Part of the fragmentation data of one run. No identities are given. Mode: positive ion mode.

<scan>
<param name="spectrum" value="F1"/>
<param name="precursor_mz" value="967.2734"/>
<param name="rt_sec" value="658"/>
<mz>223.062 281.051 299.061 341.017 355.069 356.068 357.065 359.029 429.091 430.089</mz>
<rel>13 13 17 10 100 19 15 20 30 19</rel>
</scan>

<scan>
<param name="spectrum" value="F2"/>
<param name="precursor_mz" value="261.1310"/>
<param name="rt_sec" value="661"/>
<mz>174.075 203.080 216.119 244.113 261.132</mz>
<rel>9 4 13 13 100</rel>
</scan>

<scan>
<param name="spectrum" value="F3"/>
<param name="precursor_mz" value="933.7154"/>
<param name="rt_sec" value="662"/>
<mz>594.164 650.187 653.185 654.187 655.175 845.629 930.226 931.214 931.478 933.716</mz>
<rel>92 41 91 51 46 70 79 100 70 74</rel>
</scan>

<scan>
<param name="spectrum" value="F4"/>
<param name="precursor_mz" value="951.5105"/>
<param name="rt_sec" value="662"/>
<mz>539.239 540.253 615.253 616.263 671.180 672.183 673.164 893.552 894.558 895.562</mz>
<rel>16 9 42 10 14 10 8 100 49 13</rel>
</scan>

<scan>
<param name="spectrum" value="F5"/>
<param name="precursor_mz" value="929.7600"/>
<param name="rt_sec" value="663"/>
<mz>355.071 356.071 357.064 359.023 430.088 589.173 648.190 649.189 650.193 653.184</mz>
<rel>100 90 60 67 43 84 84 68 84 47</rel>
</scan>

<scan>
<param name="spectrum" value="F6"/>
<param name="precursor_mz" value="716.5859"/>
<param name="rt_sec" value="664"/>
<mz>237.077 252.273 297.299 305.158 315.304 338.299 599.501 655.559 714.688 716.579</mz>
<rel>17 21 17 19 16 18 17 29 22 100</rel>
</scan>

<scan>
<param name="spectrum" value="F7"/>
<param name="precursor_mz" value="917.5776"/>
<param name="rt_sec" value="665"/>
<mz>579.264 580.261 607.253 639.279 640.280 641.286 858.561 915.706 915.728 917.580</mz>
<rel>27 21 13 100 46 8 10 8 9 100</rel>
</scan>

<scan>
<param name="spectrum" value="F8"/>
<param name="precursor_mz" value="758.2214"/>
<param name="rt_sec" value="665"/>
<mz>239.094 281.050 299.062 300.060 341.014 344.973 355.069 359.027 415.040 429.089</mz>
<rel>28 42 97 21 35 21 43 100 48 28</rel>
</scan>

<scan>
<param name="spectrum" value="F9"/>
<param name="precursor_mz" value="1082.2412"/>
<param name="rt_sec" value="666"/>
<mz>299.063 355.068 357.069 359.063 375.094 430.097 431.091 1079.252 1080.238 1082.239</mz>
<rel>16 24 22 15 9 9 20 70 96 100</rel>
</scan>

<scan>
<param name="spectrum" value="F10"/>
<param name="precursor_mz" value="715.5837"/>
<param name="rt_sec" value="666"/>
<mz>203.175 217.199 355.065 368.281 655.549 656.590 667.551 712.627 713.670 715.586</mz>
<rel>6 4 5 5 9 5 5 4 5 100</rel>
</scan>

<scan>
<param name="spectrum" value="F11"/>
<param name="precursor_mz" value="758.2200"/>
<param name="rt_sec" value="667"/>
<mz>225.043 239.094 281.050 299.062 300.062 341.019 355.072 359.029 415.035 416.035</mz>
<rel>25 38 38 100 26 31 41 62 48 26</rel>
</scan>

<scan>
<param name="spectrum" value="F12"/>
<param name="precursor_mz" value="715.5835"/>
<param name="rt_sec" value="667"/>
<mz>252.265 273.191 299.069 355.072 365.257 366.286 655.558 656.566 662.631 715.583</mz>
<rel>5 4 7 10 6 4 8 11 4 100</rel>
</scan>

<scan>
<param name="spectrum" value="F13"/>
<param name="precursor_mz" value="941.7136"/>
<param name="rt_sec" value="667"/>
<mz>343.305 576.398 629.228 630.232 661.248 662.274 705.530 939.554 939.721 941.716</mz>
<rel>4 4 18 6 4 13 7 9 10 100</rel>
</scan>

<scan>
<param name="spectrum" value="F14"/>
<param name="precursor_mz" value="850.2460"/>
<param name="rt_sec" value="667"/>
<mz>239.096 285.011 341.016 355.072 359.027 371.104 415.041 460.952 705.498 807.997</mz>
<rel>71 35 51 100 49 37 53 49 38 93</rel>
</scan>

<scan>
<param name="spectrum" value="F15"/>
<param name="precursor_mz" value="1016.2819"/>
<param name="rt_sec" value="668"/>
<mz>237.080 238.076 285.004 297.092 299.061 312.095 355.067 371.097 407.127 429.083</mz>
<rel>78 20 27 25 36 21 73 100 21 42</rel>
</scan>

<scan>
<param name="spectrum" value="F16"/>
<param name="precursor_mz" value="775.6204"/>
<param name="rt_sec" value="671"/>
<mz>355.077 359.028 367.252 693.988 715.568 716.602 720.656 739.475 773.604 775.620</mz>
<rel>11 10 8 21 13 11 10 8 19 100</rel>
</scan>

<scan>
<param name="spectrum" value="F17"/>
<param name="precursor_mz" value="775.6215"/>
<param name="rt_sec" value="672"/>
<mz>184.074 197.006 225.040 241.089 367.241 715.582 719.642 773.608 773.655 775.624</mz>
<rel>12 8 9 7 10 14 9 37 14 100</rel>
</scan>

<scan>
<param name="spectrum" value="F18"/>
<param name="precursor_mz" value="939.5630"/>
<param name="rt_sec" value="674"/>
<mz>225.255 355.067 359.027 429.089 629.244 630.226 661.274 935.729 937.740 939.556</mz>
<rel>20 21 22 18 100 25 40 23 22 72</rel>
</scan>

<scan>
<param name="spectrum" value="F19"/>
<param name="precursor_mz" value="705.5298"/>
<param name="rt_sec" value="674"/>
<mz>237.082 299.059 376.313 411.356 449.290 505.343 506.354 611.499 703.599 705.539</mz>
<rel>26 24 18 23 19 23 17 21 36 100</rel>
</scan>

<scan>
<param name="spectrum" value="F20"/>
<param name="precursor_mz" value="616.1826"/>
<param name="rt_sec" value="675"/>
<mz>239.092 240.099 285.010 286.008 301.057 356.065 357.068 358.064 359.066 417.031</mz>
<rel>69 48 47 48 92 93 100 89 60 43</rel>
</scan>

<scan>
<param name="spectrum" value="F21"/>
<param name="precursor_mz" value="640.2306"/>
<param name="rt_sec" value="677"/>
<mz>223.059 224.064 225.047 237.079 238.080 239.075 263.245 299.059 311.100 377.132</mz>
<rel>7 5 9 100 15 17 6 10 6 5</rel>
</scan>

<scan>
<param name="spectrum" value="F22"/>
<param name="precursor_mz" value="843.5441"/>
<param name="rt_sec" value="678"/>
<mz>286.961 503.243 504.248 540.113 565.247 566.248 704.634 775.656 840.916 841.621</mz>
<rel>8 35 39 9 100 67 14 11 12 10</rel>
</scan>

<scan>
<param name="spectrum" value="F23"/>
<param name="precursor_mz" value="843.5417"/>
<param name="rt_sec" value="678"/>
<mz>335.288 390.896 426.394 500.418 503.242 504.248 521.255 565.244 566.248 567.246</mz>
<rel>7 8 7 7 54 13 17 100 33 10</rel>
</scan>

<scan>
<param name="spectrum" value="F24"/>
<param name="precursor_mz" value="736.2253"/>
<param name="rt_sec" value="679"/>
<mz>173.139 223.066 237.078 238.080 239.079 240.075 313.104 355.071 619.520 733.600</mz>
<rel>5 9 100 55 54 19 6 6 5 13</rel>
</scan>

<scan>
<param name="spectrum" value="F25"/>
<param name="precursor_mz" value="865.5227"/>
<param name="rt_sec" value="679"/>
<mz>293.060 299.066 309.219 555.240 587.227 588.226 589.225 749.601 862.671 863.660</mz>
<rel>16 20 13 13 100 51 18 16 14 33</rel>
</scan>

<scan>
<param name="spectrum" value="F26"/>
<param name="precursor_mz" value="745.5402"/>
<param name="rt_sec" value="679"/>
<mz>205.118 213.127 256.226 313.267 335.219 365.235 742.587 743.522 743.607 745.534</mz>
<rel>14 14 19 14 30 17 23 15 100 74</rel>
</scan>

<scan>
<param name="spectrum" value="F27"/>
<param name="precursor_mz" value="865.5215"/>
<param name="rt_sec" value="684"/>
<mz>237.079 299.061 355.070 356.070 359.029 371.100 429.088 587.226 588.231 865.524</mz>
<rel>42 43 89 29 47 19 17 100 42 18</rel>
</scan>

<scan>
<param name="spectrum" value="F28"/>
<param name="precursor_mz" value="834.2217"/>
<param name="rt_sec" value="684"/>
<mz>223.068 225.043 281.053 285.010 299.062 300.059 355.070 356.070 357.066 359.028</mz>
<rel>18 19 23 26 47 18 100 28 27 31</rel>
</scan>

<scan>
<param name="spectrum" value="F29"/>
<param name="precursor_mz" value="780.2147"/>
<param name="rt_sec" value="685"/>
<mz>299.060 301.056 355.067 356.069 357.068 372.102 373.093 430.090 431.086 780.208</mz>
<rel>38 29 68 37 86 37 36 25 37 100</rel>
</scan>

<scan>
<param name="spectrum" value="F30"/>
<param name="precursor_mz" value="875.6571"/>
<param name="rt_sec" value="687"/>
<mz>592.261 593.274 594.275 871.565 872.224 872.580 873.227 873.574 873.642 875.651</mz>
<rel>14 23 31 17 20 19 22 11 30 100</rel>
</scan>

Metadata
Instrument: maXis
Sample: run type: blank; method: C18 reversed phase, ESI, maXis Q-TOF
Dataset: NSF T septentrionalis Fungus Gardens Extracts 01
